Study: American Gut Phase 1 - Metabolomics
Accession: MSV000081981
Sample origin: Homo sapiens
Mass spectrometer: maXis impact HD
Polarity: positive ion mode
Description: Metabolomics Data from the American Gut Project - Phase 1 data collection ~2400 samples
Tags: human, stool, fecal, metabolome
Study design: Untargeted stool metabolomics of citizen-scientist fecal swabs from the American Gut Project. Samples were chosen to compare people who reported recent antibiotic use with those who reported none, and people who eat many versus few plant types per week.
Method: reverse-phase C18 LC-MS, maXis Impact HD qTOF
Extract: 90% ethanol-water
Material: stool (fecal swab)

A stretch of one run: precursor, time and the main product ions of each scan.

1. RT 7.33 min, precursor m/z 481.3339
80.0545 4 / 89.0588 29
133.0858 21 / 155.1029 6
171.0620 3 / 177.1110 10
214.1937 4 / 221.1364 5
232.1262 3 / 239.2418 4
243.1512 6 / 283.2624 100
284.2662 28 / 285.2708 4
428.7542 3 / 439.8064 4
479.3328 14

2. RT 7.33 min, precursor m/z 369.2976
111.1178 8 / 151.1133 10
178.1755 8 / 187.1129 8
221.0912 9 / 306.8950 8
307.2677 9 / 310.3034 7
326.2809 11 / 367.2739 11
369.2927 100

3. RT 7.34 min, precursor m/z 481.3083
87.0450 4 / 89.0596 14
90.0613 2 / 133.0851 20
177.1137 13 / 199.1265 3
221.1393 3 / 239.2339 4
283.2627 65 / 284.2687 18
470.3260 3 / 479.3302 9
479.3946 2 / 481.3070 100

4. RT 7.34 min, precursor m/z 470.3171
84.0875 5 / 85.1024 8
87.0451 4 / 88.0418 4
89.0603 11 / 133.0903 4
135.1143 4 / 147.1151 4
151.1469 3 / 155.1741 4
177.1128 6 / 188.1040 3
197.0424 3 / 210.1111 4
211.1679 4 / 237.1514 3
237.2172 4 / 239.2377 11
266.0297 4 / 267.1192 5
270.9377 7 / 283.2637 100
284.2700 23 / 407.3222 5
467.2950 6 / 467.3909 5
468.2838 5 / 470.3143 15

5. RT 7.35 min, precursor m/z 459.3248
87.0443 4 / 89.0599 29
95.0834 9 / 133.0851 25
163.1439 3 / 164.1152 4
165.0896 3 / 177.1127 12
187.1523 3 / 221.1367 4
239.2303 3 / 266.1755 4
283.2634 100 / 284.2401 4
284.2672 27 / 285.2711 3
337.1489 3 / 415.2656 3
457.3506 94

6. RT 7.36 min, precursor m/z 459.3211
80.0553 3 / 85.1044 4
89.0580 10 / 95.0860 3
132.0707 3 / 133.0844 17
177.1167 21 / 190.1204 3
221.1361 7 / 239.2372 4
239.9016 3 / 283.2634 100
284.2654 20 / 285.2736 4
306.2522 4 / 456.7990 4
457.3496 36

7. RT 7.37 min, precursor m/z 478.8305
85.0992 4 / 87.0443 3
89.0603 10 / 95.0851 4
98.9838 5 / 133.0884 8
136.1199 3 / 177.1125 12
178.1233 3 / 210.1168 3
239.2386 3 / 255.2298 13
283.2642 100 / 284.2693 16
285.2685 4 / 434.7998 4
447.2666 4

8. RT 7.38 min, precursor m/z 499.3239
83.0856 2 / 95.0843 6
102.0678 2 / 151.1427 2
166.0916 2 / 175.0968 2
177.1124 1 / 191.1706 2
210.1526 2 / 239.2379 2
261.2524 2 / 283.2634 48
284.2693 2 / 291.9636 2
303.1797 2 / 309.1792 2
377.2138 2 / 411.2654 2
439.8575 2 / 441.3223 3
479.2546 2 / 492.8282 3
496.3816 2 / 496.8112 4
497.3459 5 / 499.3245 100

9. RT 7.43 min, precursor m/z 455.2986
85.1009 8 / 93.0686 8
95.0891 9 / 171.1331 8
188.1019 7 / 227.1948 9
283.2675 52 / 310.2997 10
315.9029 6 / 334.8753 7
416.8693 15 / 444.7471 11
453.3426 7 / 455.2973 100

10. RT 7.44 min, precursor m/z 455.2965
98.9857 9 / 117.9651 6
125.1220 5 / 133.0816 3
151.0456 4 / 155.0144 4
161.1385 5 / 171.1424 10
180.9189 4 / 199.1485 4
207.1278 4 / 207.2121 4
220.0179 3 / 221.1424 5
261.1271 3 / 278.0055 4
283.2600 10 / 284.2712 3
313.2777 3 / 319.0913 3
357.2498 3 / 360.1715 5
377.2937 4 / 384.0646 4
392.2151 4 / 419.1562 4
436.3198 4 / 452.5512 6
455.2980 100

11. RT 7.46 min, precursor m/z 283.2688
85.1007 100 / 101.0617 61
109.0992 68 / 139.1098 70
169.0290 41 / 190.8719 48
195.1149 73 / 205.1963 52
207.2117 61 / 217.0513 48

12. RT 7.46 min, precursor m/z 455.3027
105.0645 5 / 138.0122 6
156.1703 6 / 181.9241 5
201.1595 4 / 205.1479 5
218.1159 7 / 229.0509 13
273.2578 4 / 285.2452 6
286.0376 5 / 315.3057 4
393.7566 6 / 408.7293 5
409.3437 5 / 453.3273 4
455.2978 100

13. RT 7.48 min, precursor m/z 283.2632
81.0673 2 / 83.0840 3
86.0976 2 / 95.0849 2
142.1182 2 / 164.1148 1
193.1125 1 / 208.8892 1
212.1729 1 / 242.2536 2
242.2853 1 / 243.2867 2
264.2500 2 / 267.1974 1
281.2471 1 / 283.2624 100

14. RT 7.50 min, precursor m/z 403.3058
109.1068 4 / 120.0805 11
137.1309 3 / 166.0857 5
255.2373 4 / 283.2649 100
284.2662 32

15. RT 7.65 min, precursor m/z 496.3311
87.0425 4 / 89.0611 8
98.9872 3 / 99.0809 4
102.0652 3 / 133.0865 12
283.2635 100 / 284.2664 28
457.8435 3 / 477.3792 10
478.3869 5 / 485.3491 4
496.3352 14

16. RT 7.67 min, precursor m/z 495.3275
81.0676 7 / 85.1026 8
87.0583 8 / 89.0572 14
98.9828 7 / 117.0890 17
119.9667 10 / 122.0314 9
135.1310 11 / 141.1632 6
146.0923 9 / 166.0886 7
177.0926 8 / 186.1049 8
191.1442 9 / 219.1176 8
221.1474 12 / 241.1541 9
269.2908 6 / 283.2635 88
284.2667 12 / 301.6732 7
315.0678 9 / 322.7411 6
398.2218 8 / 407.2965 8
442.7368 6 / 455.1197 7
465.2653 8 / 475.6963 7
477.3771 10 / 485.3428 9
486.3424 11 / 493.3493 9
493.3771 9 / 495.3297 100

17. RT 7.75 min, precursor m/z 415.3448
119.0825 15 / 120.0814 5
133.0880 14 / 143.0867 5
167.1455 6 / 187.1089 8
215.0923 5 / 221.1292 8
271.2070 5 / 297.2755 10
307.1671 4 / 309.2375 6
309.2775 100 / 310.2831 27
312.2885 5 / 313.2978 5
361.3466 5 / 413.3509 8

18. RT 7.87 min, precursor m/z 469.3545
89.0575 17 / 106.9154 22
107.0838 38 / 109.1030 15
119.0846 11 / 126.0261 11
128.0231 17 / 135.1149 19
155.0099 14 / 155.0986 28
172.1387 17 / 189.1594 17
205.0960 17 / 205.1983 16
211.1027 17 / 215.1438 13
227.1902 30 / 239.1499 11
289.2785 19 / 311.2944 20
312.3025 15 / 335.2832 21
349.2935 17 / 406.3217 26
413.3473 15 / 466.2978 26
466.4557 36 / 466.5005 100
467.3333 12 / 467.4978 14
467.5309 11

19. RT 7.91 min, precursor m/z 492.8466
82.0744 3 / 83.0875 3
87.0391 4 / 89.0606 29
95.0846 7 / 129.1154 3
131.0717 4 / 133.0875 32
136.0753 3 / 146.0899 5
165.0860 4 / 173.1611 3
177.1129 14 / 203.1796 3
206.1975 3 / 208.1331 4
221.1491 3 / 223.1454 4
227.1894 3 / 267.2747 4
283.2629 5 / 294.0213 3
297.2751 15 / 298.1671 4
298.2831 5 / 311.2949 100
312.3021 22 / 313.3029 4
340.2862 3 / 351.1991 4
476.3960 4

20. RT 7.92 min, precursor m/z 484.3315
81.0312 5 / 85.1003 5
95.0853 5 / 115.1069 5
123.1123 4 / 133.0842 5
146.0949 4 / 166.0921 5
173.1554 5 / 174.1613 5
177.1077 5 / 188.1017 5
221.1389 7 / 232.1392 8
267.2704 11 / 311.2561 3
311.2940 100 / 312.2985 11
313.2744 5 / 313.3091 6
481.2718 6 / 481.3019 5
481.3441 5 / 482.3846 7

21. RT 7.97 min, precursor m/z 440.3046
121.0979 36 / 137.1347 38
139.1494 34 / 164.1535 43
201.0995 28 / 221.2253 28
243.1672 27 / 249.2606 37
263.2682 26 / 267.2588 28
280.1875 21 / 311.2987 100
312.2993 69 / 395.2532 20
438.4085 28 / 438.5042 83

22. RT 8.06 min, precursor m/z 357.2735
75.0254 5 / 95.0864 11
119.0837 11 / 121.1000 5
147.1153 14 / 153.0891 5
161.1333 12 / 163.1505 7
191.1437 4 / 197.1508 5
201.1669 5 / 203.1739 7
215.1827 15 / 220.1741 5
226.1741 6 / 229.1978 3
231.1763 6 / 239.1739 4
247.1737 5 / 249.1847 6
257.1956 4 / 261.1874 8
273.7708 5 / 275.2034 12
286.2733 4 / 287.2001 3
289.2128 5 / 321.2565 4
331.3008 4 / 332.3129 4
332.3386 3 / 338.3423 6
339.2658 7 / 350.0679 4
355.3221 11 / 357.2780 100

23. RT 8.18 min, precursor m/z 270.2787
81.0699 2 / 83.0844 6
85.0998 2 / 97.0991 2
106.0906 3 / 199.1466 4
214.2148 2 / 270.2807 100

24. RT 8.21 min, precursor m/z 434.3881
81.0702 4 / 85.1028 3
89.0594 3 / 98.9575 5
98.9838 53 / 116.9945 14
133.0857 5 / 138.0733 4
139.1454 3 / 151.0997 7
167.0697 11 / 195.1257 5
198.0090 4 / 198.9858 5
207.1370 5 / 214.0125 4
223.1474 4 / 229.0000 5
230.0000 5 / 267.1724 9
283.2688 3 / 311.2958 100
312.2952 30 / 313.3054 5
417.3490 12

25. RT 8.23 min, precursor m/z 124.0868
83.0622 7 / 124.0860 100

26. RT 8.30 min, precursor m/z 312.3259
83.0450 8 / 83.0840 6
147.1151 10 / 181.1571 7
229.1943 8 / 272.1487 6
310.3121 12 / 312.3282 100

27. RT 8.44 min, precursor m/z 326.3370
95.0863 11 / 116.0542 8
119.0934 11 / 121.1021 13
133.0650 8 / 187.2299 6
241.2504 9 / 244.0414 6
265.2488 7 / 283.1519 8
284.2951 100 / 285.2945 6
308.2744 7 / 324.3279 8
326.3362 74

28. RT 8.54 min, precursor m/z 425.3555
87.0369 6 / 92.8915 9
97.1004 6 / 109.1001 5
123.0819 8 / 123.1185 5
137.1324 4 / 145.0978 6
216.0820 8 / 231.2087 6
241.1790 6 / 258.2881 11
286.1877 8 / 299.2738 5
362.1988 7 / 365.3244 5
423.3691 9 / 425.3598 100

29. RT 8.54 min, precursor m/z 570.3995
81.0306 43 / 81.0723 22
83.0891 28 / 99.0866 20
109.1020 18 / 115.1131 100
117.0941 33 / 127.1130 20
133.0872 17 / 144.0985 23
145.1036 18 / 147.1198 23
157.1245 28 / 159.1408 19
173.1545 45 / 175.1560 25
185.1350 45 / 187.1539 30
193.1434 18 / 211.1492 29
214.1587 32 / 227.1986 34
233.1770 23 / 252.2667 18
284.2941 31 / 315.2748 19
331.2003 20 / 363.1776 18
430.2937 19 / 443.2974 17
488.3796 19 / 561.9313 25
567.4256 24 / 568.4246 22
568.5726 48 / 570.3936 48

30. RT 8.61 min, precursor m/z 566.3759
105.0687 15 / 107.0729 12
117.0502 11 / 119.0911 8
133.0869 13 / 166.0904 15
173.1579 13 / 175.1274 9
175.1495 11 / 183.1836 14
189.7814 27 / 201.1668 8
217.1407 9 / 227.2007 100
228.2047 37 / 244.0027 12
255.2143 11 / 271.2002 8
281.2980 20 / 282.2830 23
284.2811 13 / 286.2876 9
309.2815 8 / 309.3296 18
310.3125 38 / 311.3008 21
323.2133 11 / 327.3362 29
524.3876 11 / 545.4742 9
550.3994 9 / 550.5358 12
563.3736 18 / 563.9011 14
564.3952 17 / 566.3772 84

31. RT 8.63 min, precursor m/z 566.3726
115.0743 7 / 117.0930 22
131.0730 8 / 133.0998 15
147.1174 12 / 175.1319 16
177.1148 7 / 177.1621 9
185.1320 9 / 193.1556 8
194.0891 8 / 219.2038 7
227.2010 88 / 228.2046 29
233.1803 7 / 267.2778 11
268.9994 7 / 282.2802 36
283.2612 9 / 293.2634 8
299.3095 12 / 309.2845 8
310.3147 25 / 311.2921 21
312.2966 11 / 312.3902 8
318.2353 8 / 327.3379 12
368.2751 8 / 413.8017 7
547.4740 12 / 550.4141 8
563.3785 13 / 563.4907 8
564.3940 13 / 566.3757 100

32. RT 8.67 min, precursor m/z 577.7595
86.0611 34 / 87.0428 16
92.1215 10 / 102.0736 13
117.0907 36 / 135.1154 12
137.1318 14 / 144.1009 20
153.0906 11 / 167.8815 12
175.1289 12 / 185.1301 12
199.1698 21 / 200.1744 15
203.1967 10 / 227.1979 40
279.2302 15 / 283.2672 13
291.2328 10 / 307.2749 10
311.2983 17 / 339.2717 14
339.3280 100 / 340.3318 53
406.3729 10 / 420.4069 10
449.3811 10 / 451.3614 10
523.4444 13 / 541.4733 14
557.4559 26 / 558.4507 11
559.4525 27 / 560.4787 14
575.3699 29 / 575.4653 13

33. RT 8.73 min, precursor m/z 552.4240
81.0668 42 / 119.0870 31
123.1178 65 / 134.1033 35
135.1208 31 / 145.1014 45
147.0831 30 / 159.1151 43
163.1549 40 / 169.1032 35
175.1387 31 / 195.2069 36
205.1569 30 / 207.1185 34
212.1536 44 / 223.1520 30
227.1758 41 / 254.7935 44
269.2067 33 / 282.2801 31
295.1789 33 / 299.2484 35
299.3073 30 / 310.9858 41
311.2382 34 / 311.2960 60
325.1229 33 / 339.3228 100
383.2434 33 / 460.3625 30
472.3629 45 / 494.9868 33
535.5403 37 / 548.8481 34
550.7207 42 / 552.4307 84

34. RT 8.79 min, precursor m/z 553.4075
109.0607 4 / 111.1126 3
117.0902 3 / 120.0873 4
123.1179 11 / 124.0854 3
128.1055 4 / 137.1014 6
145.1036 6 / 159.0776 3
161.1328 6 / 166.0906 4
171.1255 5 / 177.1019 4
186.1315 5 / 187.1435 4
192.1316 4 / 195.1202 6
199.1120 3 / 199.1451 4
205.1584 3 / 227.2087 10
233.1811 4 / 242.1825 3
250.1664 3 / 262.2525 4
271.2465 4 / 296.2525 11
312.2860 5 / 334.2611 3
373.3836 7 / 521.8173 3
550.6121 4 / 551.4261 6
551.4754 5 / 553.4129 100

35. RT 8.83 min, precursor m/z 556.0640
81.0284 18 / 85.0994 10
91.0535 11 / 108.0871 11
109.1022 16 / 117.0901 88
118.0924 16 / 121.1039 19
124.0854 11 / 125.0976 11
132.0953 10 / 133.1024 9
137.1088 10 / 149.1373 22
169.0963 9 / 175.1337 19
186.1240 10 / 215.0074 19
215.1446 31 / 220.8477 14
233.1787 25 / 262.7102 12
309.2262 9 / 312.2869 19
334.2836 9 / 349.2578 9
369.2514 11 / 369.3508 10
375.2886 12 / 389.2521 11
473.3574 14 / 536.5374 12
550.0957 9 / 553.4111 100
554.4189 50 / 554.5505 10

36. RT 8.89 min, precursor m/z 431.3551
95.0833 6 / 98.9608 3
98.9838 91 / 111.1203 5
116.9971 8 / 151.0744 5
151.1535 3 / 153.0941 3
165.0306 4 / 165.0551 5
165.0862 5 / 166.0618 4
167.0708 34 / 176.1510 3
189.0919 3 / 193.0858 8
195.1063 3 / 196.1072 3
205.1195 3 / 207.1011 4
217.1261 4 / 221.1165 6
235.1351 6 / 267.1783 3
277.1794 3 / 305.2097 4
413.3459 5 / 414.3435 3
429.2822 10 / 431.3513 100

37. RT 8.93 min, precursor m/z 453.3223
98.9836 67 / 123.1207 20
159.1232 15 / 173.1434 27
181.1957 10 / 187.0359 100
188.0364 22 / 188.0970 23
205.0525 34 / 215.1706 18
233.1732 24 / 240.2711 10
324.8582 23 / 395.3237 18
435.3702 10

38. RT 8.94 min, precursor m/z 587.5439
87.0460 57 / 117.0862 40
135.1006 15 / 147.1191 17
155.0957 15 / 175.1333 15
227.2046 36 / 237.1569 26
238.1613 15 / 248.1638 16
253.1580 20 / 266.2564 20
269.9433 20 / 274.8745 23
279.0925 19 / 282.2723 19
291.2285 21 / 315.2363 22
339.3280 15 / 342.2562 18
361.2581 16 / 389.2642 19
433.2730 23 / 442.8402 19
449.3360 23 / 530.5190 16
557.9152 18 / 558.0012 18
567.4355 16 / 567.5136 21
584.4174 29 / 584.4644 17
584.7100 26 / 585.4072 26
585.4686 100 / 585.9185 17

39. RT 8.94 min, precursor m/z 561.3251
81.0307 6 / 87.0464 3
119.0841 5 / 123.0815 3
124.0851 16 / 137.1322 3
177.1127 5 / 186.1249 4
191.1769 3 / 239.0960 3
253.0998 5 / 269.1203 4
281.2943 15 / 282.2784 100
283.6860 3 / 299.3049 8
309.3243 13 / 310.3119 85
311.2672 3 / 327.3373 10
449.3594 3 / 515.3220 7
541.4552 4 / 558.3799 3
558.4554 3 / 558.4917 4
559.3905 18 / 559.4684 10
561.3173 23

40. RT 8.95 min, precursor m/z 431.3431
97.1029 5 / 98.9844 100
116.9951 6 / 137.0614 9
151.0719 5 / 165.0547 3
165.0908 8 / 166.0595 4
166.0910 7 / 167.0700 47
168.0733 9 / 175.0716 4
175.1110 4 / 178.0961 4
181.0922 5 / 188.0872 3
191.1066 5 / 193.0840 4
203.1082 7 / 207.1292 3
216.1063 3 / 267.1707 5
273.1931 3 / 291.3044 3
311.3087 4 / 356.3268 3
403.3226 5 / 413.3548 3
429.2906 8 / 429.3648 7
